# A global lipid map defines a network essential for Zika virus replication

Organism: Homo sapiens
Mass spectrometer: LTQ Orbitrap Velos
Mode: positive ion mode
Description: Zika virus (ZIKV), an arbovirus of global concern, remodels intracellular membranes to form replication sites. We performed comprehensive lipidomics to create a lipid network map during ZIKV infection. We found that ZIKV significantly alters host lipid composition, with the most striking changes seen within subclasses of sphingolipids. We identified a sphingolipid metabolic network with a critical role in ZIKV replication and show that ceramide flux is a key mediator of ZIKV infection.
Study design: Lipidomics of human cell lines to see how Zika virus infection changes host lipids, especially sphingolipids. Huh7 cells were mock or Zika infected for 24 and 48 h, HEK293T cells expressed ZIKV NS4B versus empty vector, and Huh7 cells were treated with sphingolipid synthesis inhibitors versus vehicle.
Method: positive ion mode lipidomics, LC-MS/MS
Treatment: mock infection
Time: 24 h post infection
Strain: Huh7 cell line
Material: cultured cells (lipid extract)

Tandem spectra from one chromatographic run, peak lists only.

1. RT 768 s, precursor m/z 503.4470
strong (>30%): 485.295 486.303
medium (5-30%): 250.199 309.198 321.183 338.859 343.117 345.240 387.138 415.033 417.962 420.957 432.402 435.775 443.363 444.310 445.275 447.259 455.193 458.269 459.154 461.156 487.346 488.342 494.545 495.867
weak (<5%): 280.959 315.244

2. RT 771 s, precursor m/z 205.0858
strong (>30%): 162.127 164.921 178.960
medium (5-30%): 163.032

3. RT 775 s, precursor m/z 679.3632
strong (>30%): 184.089 661.531 662.531
medium (5-30%): 185.027 327.254 512.258 515.098 593.629 594.352 595.127 597.246 598.128 603.507 619.110 619.984 621.376 634.959 635.779 658.798 670.511
weak (<5%): 463.447 561.758 574.754 581.698 643.481 651.683

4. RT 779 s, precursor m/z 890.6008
strong (>30%): 487.220 505.231 509.202 510.207 527.213 528.218
medium (5-30%): 195.882 276.854 312.363 474.792 488.220 532.487 615.528 656.259 697.482 713.356 746.618

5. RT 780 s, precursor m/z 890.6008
strong (>30%): 487.273 488.276 505.314 507.358 509.185 510.289
medium (5-30%): 489.387 511.268 816.529 830.486 831.609 872.538
weak (<5%): 385.382 602.586 748.800 873.558

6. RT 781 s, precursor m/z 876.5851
strong (>30%): 286.990
medium (5-30%): 287.993 304.998 417.333 625.390
weak (<5%): 293.853 468.002 470.789 536.249 556.020 598.897 719.661 860.631

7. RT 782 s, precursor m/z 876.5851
strong (>30%): 286.996 288.020 658.354 816.842
medium (5-30%): 266.030 491.467 571.476 594.204 647.449 738.742 766.242 772.431 789.489 790.689 791.400 792.126 794.610 795.247 802.609 809.094 813.922 814.697 818.376 821.181 854.672 858.150 859.293 860.114

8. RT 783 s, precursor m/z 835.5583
strong (>30%): 219.175 308.124 364.187
medium (5-30%): 163.112 252.062 336.192

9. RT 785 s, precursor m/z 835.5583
strong (>30%): 219.057 364.063 526.110 582.165 688.309
medium (5-30%): 308.002 524.355 580.759 687.629 743.292 744.334 800.316
weak (<5%): 336.077 470.105

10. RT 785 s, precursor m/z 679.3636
strong (>30%): 184.074
medium (5-30%): 128.954 133.086 185.077 195.202 239.015 307.841 309.826 434.375 583.843 672.749

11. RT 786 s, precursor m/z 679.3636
strong (>30%): 597.076 661.641 662.480
medium (5-30%): 184.065 309.128 362.856 496.121 498.281 521.350 583.282 594.217 595.017 611.245 621.617 623.462 657.562
weak (<5%): 357.177 368.070 423.343 543.320 593.577 604.395 612.112 619.522

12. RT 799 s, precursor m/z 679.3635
strong (>30%): 184.005 661.494 662.474
medium (5-30%): 185.133 219.021 291.123 350.182 353.356 424.438 444.343 521.104 537.202 538.779 555.258 557.159 594.079 595.036 597.243 598.339 619.230 620.388 621.278 622.238 664.287 667.793
weak (<5%): 552.785 633.360 636.315

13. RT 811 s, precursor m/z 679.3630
strong (>30%): 595.260 596.909 597.953 661.528 662.539
medium (5-30%): 184.121 185.059 249.248 251.749 379.287 395.242 423.516 493.327 547.477 592.635 594.189 605.299 609.662 617.847 619.482 621.344 623.478 636.508 643.513 644.532 653.214 660.636 670.337

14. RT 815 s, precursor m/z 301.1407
strong (>30%): 171.098 179.153 200.104 218.923 240.251 241.121 242.240 245.213 273.238 284.340
medium (5-30%): 106.096 133.165 175.125 177.034 187.026 189.028 196.039 197.252 199.166 202.133 209.121 216.968 226.275 230.271 239.193 243.250 256.318 257.160

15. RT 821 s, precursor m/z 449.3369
strong (>30%): 140.999 142.086 290.326 291.117 309.154 367.163 393.243 431.370 432.358 433.410
medium (5-30%): 123.164 128.952 153.144 273.336 287.188 306.207 369.086 389.236 390.206 391.138 395.402 404.423 405.078 407.295 411.277 423.025 435.137 438.793

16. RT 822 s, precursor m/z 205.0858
strong (>30%): 162.128 164.920
medium (5-30%): 129.832

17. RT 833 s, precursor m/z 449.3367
strong (>30%): 363.945 431.408 449.331
medium (5-30%): 142.107 143.150 165.094 283.206 290.262 291.198 296.068 313.274 322.871 360.434 365.101 366.951 368.150 375.290 377.185 380.843 389.247 391.215 393.231 405.394 407.321 413.128 432.514 433.147 440.653

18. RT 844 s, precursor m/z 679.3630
strong (>30%): 294.124 295.137 385.262 386.258 661.330 662.473
medium (5-30%): 184.202 196.218 581.546 594.921 597.399 619.397
weak (<5%): 495.338 538.509 564.773 621.468

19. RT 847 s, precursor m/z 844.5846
strong (>30%): 264.268 283.019
medium (5-30%): 120.966 184.074 252.269 282.278 339.289 408.257 459.247 460.250 502.498 504.508 505.233 506.232 520.506 661.483
weak (<5%): 98.888 146.897 170.059 212.914 369.183 639.972 681.579

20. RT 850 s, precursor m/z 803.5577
strong (>30%): 219.174 220.178
medium (5-30%): 221.181

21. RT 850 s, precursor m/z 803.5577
strong (>30%): 219.128 220.123 786.438
medium (5-30%): 203.085 204.081 221.115 729.611 730.422 785.549

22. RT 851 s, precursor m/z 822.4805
strong (>30%): 604.318 766.429
medium (5-30%): 386.135 548.244 763.553

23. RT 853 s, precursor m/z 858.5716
strong (>30%): 422.205 640.273 673.607 773.610 776.429 822.512 841.624 858.569
medium (5-30%): 306.795 481.312 482.421 497.500 498.214 571.530 604.455 620.441 621.732 659.622 739.446 771.625 777.332 778.559 784.639 798.793 799.572 800.515 839.739 840.745

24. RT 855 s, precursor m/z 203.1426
strong (>30%): 143.150 145.064 161.191 175.163
medium (5-30%): 147.185 157.188 170.161 185.994 188.237
weak (<5%): 162.029

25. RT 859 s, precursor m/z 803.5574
strong (>30%): 219.174 220.178
medium (5-30%): 221.181

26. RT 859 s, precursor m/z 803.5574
strong (>30%): 219.182 220.167 786.465
medium (5-30%): 203.122 204.142 221.173 730.471 785.401

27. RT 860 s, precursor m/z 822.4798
strong (>30%): 604.479 766.477
medium (5-30%): 386.157 548.297 603.870 763.714

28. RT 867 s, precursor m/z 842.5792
strong (>30%): 444.422 481.346 485.179 486.350 703.856 722.488 757.019 784.648
medium (5-30%): 184.213 463.173 464.108 506.312 564.317 572.491 587.219 601.414 657.756 675.394 724.662 755.443 758.022 760.034 760.760 782.531 785.487 807.039 811.129 821.873

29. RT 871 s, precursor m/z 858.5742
strong (>30%): 673.589
medium (5-30%): 283.133 361.271 408.248 498.349 505.311 506.255 507.266 508.261 596.551 597.397 598.567 602.264 672.613 699.618 717.489 771.513 773.400 776.351 784.642 798.487 799.599 800.811 802.421 815.459 836.221 840.904
weak (<5%): 482.229

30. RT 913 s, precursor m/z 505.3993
strong (>30%): 370.942 487.538 496.924
medium (5-30%): 154.891 231.191 307.666 377.442 419.332 430.176 431.334 488.496
weak (<5%): 202.112

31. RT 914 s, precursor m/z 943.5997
strong (>30%): 625.593 639.202
medium (5-30%): 319.100 478.237 637.237 638.232 683.445 701.478 802.813 883.524 885.298 925.038 926.693 933.971
weak (<5%): 700.803 858.657 925.871

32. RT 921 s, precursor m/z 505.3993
strong (>30%): 266.166 281.207 421.021 487.463 488.432
medium (5-30%): 198.902 263.154 312.290 339.407 342.066 359.408 387.314 395.450 397.433 407.292 420.047 443.171 447.263 457.285 459.543 477.523 489.215 496.276
weak (<5%): 323.390

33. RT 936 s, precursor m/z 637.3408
strong (>30%): 375.081 431.138
medium (5-30%): 311.125 353.154 367.192
weak (<5%): 385.199 417.129

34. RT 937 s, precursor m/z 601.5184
strong (>30%): 265.202 319.244 339.263 601.526
medium (5-30%): 135.044 149.156 163.093 175.129 177.191 189.180 245.172 247.203 263.188 313.317 314.293 321.314 347.301 527.475 545.566
weak (<5%): 147.066 161.099 165.141 191.157 203.142 237.126 301.213 315.365 509.584

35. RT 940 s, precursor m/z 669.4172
strong (>30%): 308.190 309.255 361.229 611.377 651.565
medium (5-30%): 362.266 571.471 610.022 613.294 650.804
weak (<5%): 413.230 441.248 569.523 611.997

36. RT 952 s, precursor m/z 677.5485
strong (>30%): 184.073
medium (5-30%): 185.077 186.078

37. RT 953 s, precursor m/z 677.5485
strong (>30%): 184.069
medium (5-30%): 185.075 186.053 659.550

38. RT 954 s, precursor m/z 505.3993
strong (>30%): 347.335 487.475 497.035
medium (5-30%): 137.149 156.111 180.014 216.049 221.271 237.866 253.227 263.023 283.116 329.410 355.264 393.688 407.406 415.328 417.321 423.521 427.263 430.438 432.359 441.538 463.357 465.308 470.696 478.374 488.506

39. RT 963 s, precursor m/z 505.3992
strong (>30%): 407.321 431.295 487.652 488.417 497.164
medium (5-30%): 238.283 251.209 256.240 282.168 345.357 370.242 379.441 401.069 404.422 418.283 419.414 421.321 445.347 446.841 460.407 469.678 473.320
weak (<5%): 262.195 367.089 409.227 477.390

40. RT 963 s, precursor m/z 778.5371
strong (>30%): 184.004
medium (5-30%): 691.412 718.408 719.437

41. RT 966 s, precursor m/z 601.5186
strong (>30%): 313.225 339.253 345.227 601.524
medium (5-30%): 135.013 145.134 175.051 177.197 189.170 215.146 239.173 245.232 247.238 263.193 265.255 271.194 289.256 319.301 327.305 527.477
weak (<5%): 130.987 149.127 161.133 187.203 243.229 261.210 361.257 509.491

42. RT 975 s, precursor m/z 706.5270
strong (>30%): 184.032
medium (5-30%): 185.015 186.013

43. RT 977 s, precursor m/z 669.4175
strong (>30%): 571.588 611.433
medium (5-30%): 543.565 544.565 545.542 549.612 610.607 651.680

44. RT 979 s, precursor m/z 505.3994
strong (>30%): 487.443
medium (5-30%): 110.094 212.248 229.048 267.065 353.174 367.120 377.851 391.111 393.271 395.755 418.258 420.342 422.990 433.673 434.394 441.521 445.433 447.158 449.313 462.528 469.509 470.373 488.455 496.883
weak (<5%): 153.153 419.204 478.192

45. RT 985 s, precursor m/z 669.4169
strong (>30%): 571.562 611.515
medium (5-30%): 484.868 545.557 549.529
weak (<5%): 610.341

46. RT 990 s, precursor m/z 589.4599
strong (>30%): 339.262 531.313
medium (5-30%): 251.207 263.232 265.268 313.330 319.241 325.293 327.339 353.271 515.596 571.533
weak (<5%): 149.127 233.256 277.212 279.329 307.215 321.162 533.498

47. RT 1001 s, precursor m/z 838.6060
strong (>30%): 653.658 753.551 780.616
medium (5-30%): 514.565 651.667 652.611 697.637

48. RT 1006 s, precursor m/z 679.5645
strong (>30%): 184.073
medium (5-30%): 185.077 186.078

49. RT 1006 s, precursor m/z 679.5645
strong (>30%): 184.080 185.062
medium (5-30%): 186.055 661.608

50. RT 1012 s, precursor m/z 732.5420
strong (>30%): 184.018
medium (5-30%): 185.042 186.043

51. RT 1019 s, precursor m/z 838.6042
strong (>30%): 653.585
medium (5-30%): 651.561 652.596 697.560 780.607
